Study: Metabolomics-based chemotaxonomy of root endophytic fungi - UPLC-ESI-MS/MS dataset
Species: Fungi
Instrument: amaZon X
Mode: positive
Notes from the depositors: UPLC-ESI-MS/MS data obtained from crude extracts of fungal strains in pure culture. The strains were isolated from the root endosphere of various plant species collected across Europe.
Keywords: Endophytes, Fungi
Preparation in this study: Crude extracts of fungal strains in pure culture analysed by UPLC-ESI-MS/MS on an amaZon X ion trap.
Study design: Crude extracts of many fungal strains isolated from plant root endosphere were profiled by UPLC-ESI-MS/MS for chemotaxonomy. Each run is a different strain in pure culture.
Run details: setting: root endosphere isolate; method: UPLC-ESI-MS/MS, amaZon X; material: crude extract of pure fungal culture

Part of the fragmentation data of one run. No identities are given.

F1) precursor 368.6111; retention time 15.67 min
186.053	10
191.209	6
268.125	8
304.235	7
309.132	8
312.284	61
313.343	15
324.314	100
325.324	12
349.133	8

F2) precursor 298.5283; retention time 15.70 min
123.022	19
180.188	32
223.959	28
235.097	33
245.123	23
250.746	25
253.310	55
270.274	47
280.129	100
281.026	23

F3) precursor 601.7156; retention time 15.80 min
349.149	100
350.144	15
414.692	3
415.202	7
452.403	3
459.363	10
530.241	3
545.362	6
583.324	6
599.531	4

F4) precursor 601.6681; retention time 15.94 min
349.180	100
350.236	13
415.174	43
459.328	9
475.198	12
545.364	8
557.409	11
561.289	8
583.228	23
584.357	10

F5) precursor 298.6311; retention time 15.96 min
179.965	51
235.022	33
252.859	48
254.860	48
256.122	42
258.021	26
272.178	37
279.248	64
280.130	100
280.283	25

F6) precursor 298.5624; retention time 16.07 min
179.977	33
190.026	25
242.929	83
252.756	37
253.190	98
254.984	34
256.303	26
279.769	40
279.949	100
280.285	60

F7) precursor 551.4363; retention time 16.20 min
253.240	8
283.101	9
298.340	100
299.335	16
425.189	12
507.169	7
532.236	7
533.289	12
534.287	7
535.146	14

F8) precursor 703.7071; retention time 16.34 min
243.063	7
263.052	24
387.772	6
419.122	65
420.098	22
569.319	100
570.367	33
571.333	6
685.410	6
701.445	11

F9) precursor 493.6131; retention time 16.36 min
243.047	8
269.031	16
381.196	100
382.202	17
447.214	8
448.392	8
449.311	16
450.244	7
474.160	7
475.303	10

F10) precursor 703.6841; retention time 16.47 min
263.089	21
301.298	16
419.154	54
420.166	22
503.218	51
509.272	16
569.332	90
570.354	40
687.248	24
701.501	100

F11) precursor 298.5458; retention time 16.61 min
157.084	42
192.209	54
213.072	36
241.166	37
253.098	53
254.147	50
261.084	40
279.115	100
279.803	45
296.866	53

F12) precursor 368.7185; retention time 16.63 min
142.178	3
159.175	3
161.163	3
245.959	5
255.048	3
322.182	3
324.338	100
325.332	6
349.180	4
366.179	4

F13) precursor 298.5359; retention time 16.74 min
153.109	77
167.209	26
179.965	51
226.928	30
231.241	54
242.210	63
245.254	46
253.040	35
280.154	95
282.241	100

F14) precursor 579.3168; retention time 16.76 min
298.268	6
405.180	7
535.157	17
559.493	7
560.366	8
561.293	6
573.465	6
575.304	35
576.274	8
577.370	100

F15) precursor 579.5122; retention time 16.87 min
451.423	29
469.216	29
505.346	32
533.328	39
534.173	59
535.243	76
561.359	100
562.243	41
563.327	33
577.417	52

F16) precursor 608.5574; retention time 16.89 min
355.009	100
437.297	18
463.339	24
547.432	35
563.263	16
589.407	16
590.395	29
603.394	30
605.341	16
606.376	99

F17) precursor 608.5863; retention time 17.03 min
354.999	100
462.134	17
463.050	16
551.290	27
561.298	13
563.233	13
589.279	27
590.226	16
591.363	21
608.579	13

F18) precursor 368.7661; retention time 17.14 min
161.068	5
195.071	3
240.053	3
269.234	5
295.365	3
304.149	5
309.084	5
324.277	100
325.281	22
349.137	4

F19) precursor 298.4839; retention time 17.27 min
111.147	24
180.101	65
200.988	54
235.079	22
250.981	23
253.154	69
254.319	64
268.178	31
279.730	59
280.115	100

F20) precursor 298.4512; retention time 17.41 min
128.053	17
148.960	19
168.131	40
186.954	19
201.076	17
254.148	15
279.183	21
279.833	35
280.099	100
280.992	23

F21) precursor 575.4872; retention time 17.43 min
195.068	22
393.176	50
425.245	20
511.383	18
529.119	21
529.388	22
555.528	24
557.255	19
559.331	39
573.344	100

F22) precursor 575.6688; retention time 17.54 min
239.079	40
265.220	62
319.214	37
337.106	40
339.288	32
531.255	54
554.029	41
557.320	43
558.273	41
559.260	100

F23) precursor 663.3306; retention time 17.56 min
449.184	5
495.206	14
549.239	9
551.229	53
552.308	29
607.306	100
608.290	33
617.282	5
622.412	5
661.446	22

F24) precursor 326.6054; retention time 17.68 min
170.973	7
186.200	100
187.224	13
217.178	6
232.909	14
284.901	7
300.178	6
311.108	6
322.914	7
324.906	7

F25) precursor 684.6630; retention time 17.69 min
324.914	6
355.028	16
356.017	6
358.978	6
429.022	100
430.007	37
430.998	17
666.646	24
667.674	12
668.546	6

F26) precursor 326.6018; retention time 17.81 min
184.232	11
186.221	100
187.222	18
232.919	9
283.972	9
284.885	6
299.038	8
308.283	12
311.069	6
322.776	10

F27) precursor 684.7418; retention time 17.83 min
268.966	5
355.008	19
356.043	5
360.947	5
429.043	100
430.037	38
431.029	17
666.614	39
667.594	22
668.559	23

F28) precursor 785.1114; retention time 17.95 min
395.349	54
599.366	48
744.773	54
759.178	100
760.387	67
762.551	62
766.242	81
767.234	53
782.667	72
783.450	50

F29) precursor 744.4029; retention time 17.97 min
601.489	18
602.471	8
603.508	100
604.483	53
684.013	2
696.329	2
703.526	2
713.459	2
722.074	2
725.317	2

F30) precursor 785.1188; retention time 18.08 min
522.171	47
634.992	59
709.609	38
736.510	44
737.394	62
756.193	62
765.205	100
767.407	38
780.703	54
783.582	44

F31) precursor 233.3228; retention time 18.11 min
165.143	41
173.022	33
192.086	31
213.811	79
214.834	35
215.796	100
216.028	48
216.992	50
217.945	40
222.749	29

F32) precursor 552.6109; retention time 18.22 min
359.869	13
361.880	100
362.902	12
471.654	10
474.072	10
490.978	12
491.771	16
492.744	9
494.100	12
523.348	14

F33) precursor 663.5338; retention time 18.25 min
495.229	18
543.319	35
550.719	10
551.285	78
552.290	25
607.283	100
608.276	41
647.414	21
648.444	15
649.177	9

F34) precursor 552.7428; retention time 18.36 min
359.909	15
361.890	100
362.890	13
471.688	12
491.468	13
492.427	12
492.775	12
493.211	13
522.952	11
523.471	19

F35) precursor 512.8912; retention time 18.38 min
484.671	97
486.045	95
486.660	80
487.105	100
491.032	53
491.975	54
492.381	67
493.099	96
494.697	52
495.027	66

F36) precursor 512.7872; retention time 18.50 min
455.187	78
471.676	80
484.752	73
486.814	88
490.304	100
491.566	76
492.458	74
492.805	67
494.728	82
504.318	64

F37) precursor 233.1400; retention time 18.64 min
166.051	44
171.026	63
183.053	30
189.826	34
191.231	55
192.048	38
213.760	63
215.050	100
216.929	46
217.914	78

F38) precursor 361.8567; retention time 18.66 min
156.082	26
172.007	31
200.014	98
217.824	26
261.951	100
289.840	98
317.845	35
334.857	22
339.409	26
344.045	30

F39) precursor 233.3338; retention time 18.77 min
134.085	75
135.923	45
139.053	81
173.178	80
191.239	51
205.809	38
212.928	51
213.933	48
216.917	75
217.897	100

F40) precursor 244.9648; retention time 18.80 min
144.053	8
171.035	12
172.134	16
173.006	100
174.016	24
184.047	16
215.109	19
223.836	8
224.997	10
227.180	8

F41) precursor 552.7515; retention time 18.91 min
361.883	100
362.859	10
471.659	17
490.859	14
491.323	12
492.085	23
492.790	12
493.265	13
523.112	13
523.764	14

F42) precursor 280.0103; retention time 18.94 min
151.039	7
153.011	6
180.050	100
182.070	16
257.979	12
260.123	6
260.943	7
263.246	12
275.897	9
276.872	8

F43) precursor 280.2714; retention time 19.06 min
124.084	3
125.022	4
141.021	3
147.998	3
148.959	3
153.097	12
161.115	3
180.055	100
181.045	12
182.021	10

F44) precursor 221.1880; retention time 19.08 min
111.053	49
122.051	17
135.145	14
137.053	100
202.906	2
203.146	25
203.891	69

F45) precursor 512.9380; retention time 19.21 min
473.270	79
479.210	45
486.424	64
490.855	100
494.182	48
494.588	45
495.445	59
496.186	86
507.980	44
510.157	64

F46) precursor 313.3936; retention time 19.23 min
137.103	100
197.053	24
227.071	70
257.147	63
259.272	23
267.115	42
272.803	25
284.991	55
291.865	85
311.057	58

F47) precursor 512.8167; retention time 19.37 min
473.753	34
486.226	73
491.124	39
492.896	37
494.731	100
495.203	49
496.082	57
498.370	38
506.018	48
507.938	60

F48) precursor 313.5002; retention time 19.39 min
114.116	48
124.966	65
151.180	67
165.115	52
201.053	100
211.116	48
253.146	74
253.866	45
257.142	98
301.928	63
